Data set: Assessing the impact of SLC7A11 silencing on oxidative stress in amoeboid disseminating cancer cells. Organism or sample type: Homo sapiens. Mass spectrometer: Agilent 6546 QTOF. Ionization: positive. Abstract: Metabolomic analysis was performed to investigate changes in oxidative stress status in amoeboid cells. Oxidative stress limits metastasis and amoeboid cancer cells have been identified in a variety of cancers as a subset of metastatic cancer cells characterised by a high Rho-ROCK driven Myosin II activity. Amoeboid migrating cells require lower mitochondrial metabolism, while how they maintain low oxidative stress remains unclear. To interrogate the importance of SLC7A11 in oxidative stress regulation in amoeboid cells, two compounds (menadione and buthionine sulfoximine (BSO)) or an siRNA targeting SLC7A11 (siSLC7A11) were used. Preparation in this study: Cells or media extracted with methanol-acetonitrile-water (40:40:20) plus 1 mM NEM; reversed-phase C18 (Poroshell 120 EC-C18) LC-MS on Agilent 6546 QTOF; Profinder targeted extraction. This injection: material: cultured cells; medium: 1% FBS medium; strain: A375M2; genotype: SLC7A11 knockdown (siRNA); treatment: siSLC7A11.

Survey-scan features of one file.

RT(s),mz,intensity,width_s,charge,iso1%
494,415.126,5.7e4,16,1,33
494,290.072,4.5e4,16,1,13
494,186.057,3.9e4,16,1,13
494,286.084,3.9e4,10,-,-
494,202.052,3.6e4,15,-,-
494,888.248,3.3e4,17,1,50
495,1041.228,3.5e4,17,-,-
497,458.122,7.8e4,18,-,-
497,1079.175,2.4e4,17,-,-
498,455.118,7.3e5,18,1,18
498,471.085,7.3e4,18,1,21
498,312.099,5.1e4,16,1,22
498,417.127,3.2e4,12,-,-
498,181.060,2.6e4,12,-,-
499,418.130,1.0e6,7,1,17
499,340.094,5.4e4,11,1,16
504,261.129,7.9e4,8,1,13
505,384.770,6.4e4,6,2,43
505,136.061,3.2e4,8,1,10
507,390.880,5.7e4,20,-,-
508,236.899,4.1e4,20,-,-
510,118.920,9.7e4,20,-,-
510,158.960,8.0e4,22,-,-
510,102.925,3.3e4,20,-,-
510,828.085,2.9e4,6,3,96
510,710.075,2.8e4,6,-,-
510,709.932,2.6e4,6,-,-
512,196.906,1.4e5,20,1,2
513,232.153,2.7e5,11,1,14
513,214.917,1.6e5,21,-,-
513,176.970,5.7e4,20,-,-
513,173.080,3.9e4,12,1,11
513,116.941,3.1e4,20,-,-
517,706.508,4.2e4,5,-,-
518,823.590,8.6e4,6,3,74
518,706.080,8.4e4,5,-,-
518,706.223,8.2e4,5,-,-
518,823.423,6.8e4,6,3,122
518,705.937,6.6e4,4,1,11
518,706.366,6.0e4,5,-,-
518,988.106,4.4e4,5,1,9
518,988.306,3.9e4,6,-,-
518,987.907,3.3e4,5,1,26
518,705.793,2.9e4,4,1,39
518,706.652,2.3e4,5,-,-
519,823.255,2.8e4,5,-,-
519,988.508,2.8e4,6,-,-
524,393.971,8.6e4,11,1,13
524,243.035,3.1e4,11,1,21
524,242.915,2.4e4,12,-,-
525,180.079,1.8e5,8,-,-
525,226.055,1.3e5,11,1,22
525,109.013,2.9e4,11,-,-
526,305.155,6.5e4,8,1,14
526,220.934,6.4e4,12,-,-
526,181.074,3.1e4,13,-,-
526,135.970,3.0e4,10,-,-
527,180.062,4.5e6,12,1,9
527,126.054,1.9e6,12,1,7
527,113.023,1.1e6,12,1,6
527,242.032,2.9e5,11,-,-
527,371.990,2.2e5,11,1,11
527,196.027,1.4e5,9,1,10
527,124.990,1.0e5,10,1,5
527,177.054,1.0e5,8,2,17
527,399.105,6.4e4,10,1,33
527,112.038,5.3e4,10,-,-
527,356.012,5.0e4,10,1,23
527,284.008,4.7e4,9,2,19
527,353.979,4.4e4,10,1,12
529,158.080,5.9e4,9,-,-
530,188.069,6.9e5,8,1,12
530,146.059,2.0e5,8,1,11
530,118.064,1.3e5,8,1,9
530,205.096,1.1e5,8,1,12
530,159.091,7.8e4,8,1,13
530,143.072,7.2e4,9,-,-
530,115.053,4.7e4,9,1,13
530,142.064,4.5e4,8,-,-
530,170.059,4.5e4,9,1,16
530,130.064,3.6e4,8,1,13
531,144.080,1.3e5,8,1,13
531,132.080,7.8e4,8,1,11
531,117.056,5.2e4,8,-,-
536,316.210,4.2e4,6,1,22
538,197.127,1.0e6,6,1,12
538,158.960,7.3e4,22,-,-
538,243.132,7.3e4,6,1,15
541,176.970,5.8e4,21,-,-
541,171.112,2.8e4,6,1,10
543,118.920,8.7e4,21,-,-
543,102.925,3.6e4,21,-,-
544,214.917,1.7e5,21,1,2
544,349.181,8.1e4,7,1,17
544,236.899,4.4e4,21,-,-
544,116.941,3.1e4,21,-,-
545,196.906,1.3e5,21,-,-
545,249.156,6.3e4,9,1,15
547,428.827,2.8e4,21,-,-
553,182.011,8.8e4,17,-,-
554,347.050,3.8e4,15,-,-
555,379.955,8.2e4,16,-,-
555,331.073,3.7e4,14,1,28
555,401.938,2.4e4,16,-,-
556,221.112,2.0e5,14,1,25
556,307.127,7.5e4,7,1,17
556,261.122,7.3e4,7,1,17
556,506.072,2.7e4,14,1,23
557,220.934,8.8e4,16,-,-
557,311.090,5.6e4,14,1,15
557,242.915,2.8e4,16,-,-
558,188.037,4.8e4,15,1,12
558,538.978,3.2e4,15,1,16
558,100.010,3.1e4,16,-,-
558,343.986,3.0e4,14,1,12
559,138.022,2.1e5,16,1,8
559,237.090,1.1e5,14,1,13
559,281.079,5.2e4,14,1,13
559,341.997,3.9e4,15,-,-
560,126.054,3.9e6,15,1,7
560,166.046,1.4e6,14,1,8
560,325.069,8.7e5,12,1,14
560,188.028,7.0e5,14,1,7
560,144.065,2.4e5,14,1,8
560,357.974,2.0e5,14,1,9
560,353.067,1.8e5,11,1,18
560,518.107,1.1e5,9,1,22
560,468.126,8.1e4,12,1,22
560,393.207,7.8e4,7,1,18
560,309.103,7.2e4,14,-,-
560,683.146,6.0e4,8,1,28
560,501.032,4.7e4,12,1,19
560,120.989,4.6e4,13,1,8
560,253.062,2.9e4,12,1,18
560,329.062,2.6e4,13,-,-
560,555.917,2.5e4,14,-,-
561,309.091,3.1e5,13,1,27
561,198.952,4.6e4,157,-,-
561,523.007,3.3e4,15,-,-
561,204.002,2.9e4,12,1,9
561,363.979,2.8e4,14,1,20
561,682.035,2.4e4,13,-,-
562,385.972,3.3e4,15,-,-
563,122.044,4.0e4,17,-,-
563,395.921,3.0e4,18,1,12
568,246.168,2.9e4,7,1,11
570,261.122,1.7e5,7,1,19
570,307.127,6.1e4,7,1,20
570,135.067,5.1e4,6,1,10
571,130.158,9.4e4,6,1,9
571,329.109,9.0e4,6,1,18
572,180.062,5.2e4,32,1,13
573,197.127,8.0e5,5,1,11
573,437.233,9.1e4,6,1,21
573,243.132,6.0e4,5,1,16
574,265.114,8.7e4,6,1,13
575,181.096,9.1e4,6,1,11
575,229.099,6.5e4,5,1,14
575,275.104,4.1e4,6,1,13
576,304.094,4.4e4,12,1,16
576,772.092,3.1e4,13,1,28
576,596.132,2.8e4,12,1,37
577,558.183,1.0e6,12,1,28
577,580.165,3.0e5,11,1,29
577,561.186,1.3e5,12,1,24
577,298.568,4.0e4,12,2,33
577,201.068,3.5e4,12,-,-
577,583.168,3.4e4,11,1,26
578,362.239,1.0e5,7,1,24
578,483.151,5.0e4,12,1,22
579,611.482,2.7e4,5,1,42
584,174.184,6.1e4,5,1,15
585,481.259,9.7e4,5,1,25
592,215.124,2.4e4,11,1,17
593,171.098,2.5e4,6,-,-
596,525.285,7.8e4,6,1,27
603,181.096,7.4e4,6,1,12
603,229.099,6.5e4,6,1,12
605,569.311,6.8e4,5,1,29
607,475.322,1.2e5,6,1,28
608,211.143,1.5e6,6,1,11
608,318.140,2.3e5,7,1,18
608,257.148,2.2e5,6,1,16
608,143.081,1.0e5,6,1,8
608,155.080,3.1e4,6,-,-
610,190.179,2.4e4,5,-,-
612,779.608,3.4e4,7,-,-
612,857.466,3.1e4,9,-,-
612,779.516,3.0e4,8,-,-
612,779.698,2.6e4,9,-,-
612,779.790,2.4e4,6,-,-
613,857.366,2.7e4,8,-,-
614,613.336,6.0e4,5,1,31
617,211.143,9.7e5,6,1,12
617,257.148,1.3e5,6,1,18
617,169.096,9.4e4,6,1,10
617,155.080,5.9e4,6,1,9
620,116.940,3.1e4,140,-,-
622,657.363,5.2e4,5,1,34
624,475.322,2.3e5,6,1,30
